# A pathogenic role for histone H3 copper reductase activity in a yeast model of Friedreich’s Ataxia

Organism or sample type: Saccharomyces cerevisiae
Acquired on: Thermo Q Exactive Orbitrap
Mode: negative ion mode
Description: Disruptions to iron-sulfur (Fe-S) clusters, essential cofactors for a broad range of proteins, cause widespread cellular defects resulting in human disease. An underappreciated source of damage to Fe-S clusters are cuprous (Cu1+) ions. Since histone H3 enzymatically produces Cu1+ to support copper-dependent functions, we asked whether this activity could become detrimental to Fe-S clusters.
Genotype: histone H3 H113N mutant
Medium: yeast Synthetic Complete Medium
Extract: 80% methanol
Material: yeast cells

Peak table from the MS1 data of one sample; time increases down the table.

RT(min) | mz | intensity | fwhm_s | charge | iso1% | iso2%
1.54 | 321.210 | 9.2e5 | 16 | - | - | -
1.54 | 375.311 | 9.0e5 | 16 | - | - | -
1.54 | 640.400 | 8.8e5 | 14 | - | - | -
1.54 | 639.557 | 8.8e5 | 11 | - | - | -
1.54 | 835.534 | 8.4e5 | 20 | 1 | 63 | -
1.54 | 669.477 | 8.4e5 | 14 | - | - | -
1.54 | 946.418 | 8.2e5 | 14 | 1 | 60 | -
1.54 | 341.270 | 7.5e5 | 14 | - | - | -
1.54 | 303.199 | 7.5e5 | 16 | - | - | -
1.54 | 479.199 | 7.0e5 | 19 | - | - | -
1.54 | 683.492 | 6.6e5 | 16 | - | - | -
1.54 | 70.816 | 6.5e5 | 16 | - | - | -
1.54 | 805.488 | 6.1e5 | 22 | 1 | 47 | -
1.54 | 753.456 | 5.4e5 | 22 | 1 | 57 | -
1.54 | 358.213 | 4.4e5 | 13 | - | - | -
1.54 | 289.180 | 4.1e5 | 16 | - | - | -
1.54 | 403.194 | 4.1e5 | 17 | - | - | -
1.54 | 373.169 | 3.8e5 | 16 | - | - | -
1.54 | 91.265 | 3.6e5 | 11 | - | - | -
1.54 | 79.955 | 3.2e5 | 8 | - | - | -
1.54 | 585.332 | 3.0e5 | 19 | - | - | -
1.54 | 87.837 | 2.0e5 | 11 | - | - | -
1.58 | 309.153 | 1.5e6 | 11 | - | - | -
1.58 | 343.285 | 1.5e6 | 16 | - | - | -
1.58 | 315.254 | 1.3e6 | 13 | - | - | -
1.58 | 371.280 | 1.3e6 | 13 | - | - | -
1.58 | 301.239 | 1.3e6 | 16 | - | - | -
1.58 | 389.291 | 1.2e6 | 19 | - | - | -
1.58 | 449.150 | 1.2e6 | 16 | - | - | -
1.58 | 323.168 | 1.1e6 | 14 | - | - | -
1.58 | 536.221 | 1.1e6 | 16 | 1 | 23 | -
1.58 | 267.233 | 1.0e6 | 14 | - | - | -
1.58 | 373.296 | 8.2e5 | 16 | - | - | -
1.58 | 329.047 | 8.1e5 | 11 | - | - | -
1.58 | 687.578 | 8.1e5 | 13 | - | - | -
1.58 | 390.286 | 8.0e5 | 19 | - | - | -
1.58 | 390.240 | 7.8e5 | 13 | - | - | -
1.58 | 441.337 | 7.5e5 | 16 | 1 | 41 | -
1.58 | 93.561 | 7.4e5 | 16 | - | - | -
1.58 | 145.049 | 7.3e5 | 16 | - | - | -
